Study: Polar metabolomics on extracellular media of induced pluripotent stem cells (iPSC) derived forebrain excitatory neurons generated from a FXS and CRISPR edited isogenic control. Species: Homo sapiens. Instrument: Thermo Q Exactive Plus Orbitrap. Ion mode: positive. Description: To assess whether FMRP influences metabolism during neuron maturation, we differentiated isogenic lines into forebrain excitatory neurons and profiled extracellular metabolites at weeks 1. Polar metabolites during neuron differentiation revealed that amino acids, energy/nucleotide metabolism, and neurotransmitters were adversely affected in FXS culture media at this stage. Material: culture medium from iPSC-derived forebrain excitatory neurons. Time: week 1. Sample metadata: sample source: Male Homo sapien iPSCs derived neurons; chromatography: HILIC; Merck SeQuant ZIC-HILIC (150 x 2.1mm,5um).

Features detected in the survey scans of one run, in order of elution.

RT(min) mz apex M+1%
4.36 111.067 7.6e4 -
4.36 140.038 7.1e4 -
4.36 433.203 4.8e4 -
4.36 170.129 4.4e4 -
4.36 151.073 4.0e4 -
4.36 137.090 3.7e4 -
4.36 154.072 3.1e4 -
4.39 244.098 4.5e5 12
4.39 163.098 2.6e5 -
4.39 177.077 8.1e4 -
4.39 187.108 4.8e4 -
4.39 187.144 4.3e4 -
4.39 156.138 3.5e4 -
4.39 211.144 3.4e4 -
4.41 102.092 1.9e5 -
4.41 97.992 1.3e5 -
4.41 266.079 9.0e4 -
4.41 613.214 7.6e4 -
4.41 159.100 4.9e4 -
4.44 150.077 2.7e5 -
4.44 154.097 2.2e5 -
4.44 134.071 2.1e5 -
4.44 144.102 2.1e5 -
4.44 101.108 1.5e5 -
4.44 146.980 1.5e5 -
4.44 200.103 1.4e5 -
4.44 155.082 1.3e5 -
4.44 267.174 1.2e5 -
4.44 281.107 1.1e5 -
4.44 138.055 1.0e5 -
4.44 182.092 7.7e4 -
4.44 219.124 6.5e4 -
4.44 205.108 6.2e4 -
4.44 187.098 5.4e4 -
4.44 174.077 4.9e4 -
4.44 136.056 4.8e4 -
4.44 112.059 4.8e4 -
4.44 196.108 4.6e4 -
4.44 134.027 4.5e4 -
4.44 179.118 4.4e4 -
4.44 208.170 4.2e4 -
4.44 126.078 4.1e4 -
4.44 176.082 4.0e4 -
4.44 238.144 3.6e4 -
4.44 200.128 3.3e4 -
4.44 153.113 3.2e4 -
4.46 122.071 3.7e5 -
4.46 183.076 2.8e5 20
4.46 132.066 1.5e5 -
4.46 220.133 1.2e5 -
4.46 118.082 1.2e5 -
4.46 154.086 1.1e5 -
4.46 116.107 1.0e5 -
4.46 283.122 8.8e4 -
4.46 168.076 8.1e4 -
4.46 162.112 8.1e4 -
4.46 156.981 5.4e4 -
4.46 186.944 5.3e4 -
4.46 168.102 5.1e4 -
4.46 74.095 4.8e4 -
4.46 147.055 4.3e4 -
4.46 149.096 4.2e4 -
4.46 152.107 4.1e4 -
4.46 240.171 3.4e4 -
4.49 99.056 3.4e5 -
4.49 265.112 1.3e5 -
4.49 194.137 4.8e4 -
4.49 227.103 4.2e4 -
4.49 201.113 3.8e4 -
4.49 194.104 3.7e4 -
4.51 113.108 2.8e5 -
4.51 139.087 1.4e5 -
4.51 87.092 1.3e5 -
4.51 165.114 1.1e5 -
4.51 99.075 8.1e4 -
4.51 189.113 7.5e4 -
4.51 264.109 5.0e4 -
4.51 251.070 4.3e4 -
4.51 206.093 3.7e4 -
4.51 156.113 3.0e4 -
4.53 305.124 3.5e5 17
4.53 184.097 1.4e5 -
4.53 112.040 5.7e4 -
4.53 191.085 5.6e4 -
4.53 209.128 5.4e4 -
4.53 144.048 3.8e4 -
4.53 163.087 3.4e4 -
4.56 143.154 2.9e5 -
4.56 209.103 1.5e5 -
4.56 194.067 1.4e5 -
4.56 215.139 1.0e5 -
4.56 99.067 7.1e4 -
4.56 131.126 4.3e4 -
4.56 254.175 3.8e4 -
4.58 221.092 7.6e4 -
4.58 90.055 6.6e4 -
4.58 134.118 6.4e4 -
4.58 264.082 5.3e4 -
4.58 160.133 4.9e4 -
4.58 172.170 4.5e4 -
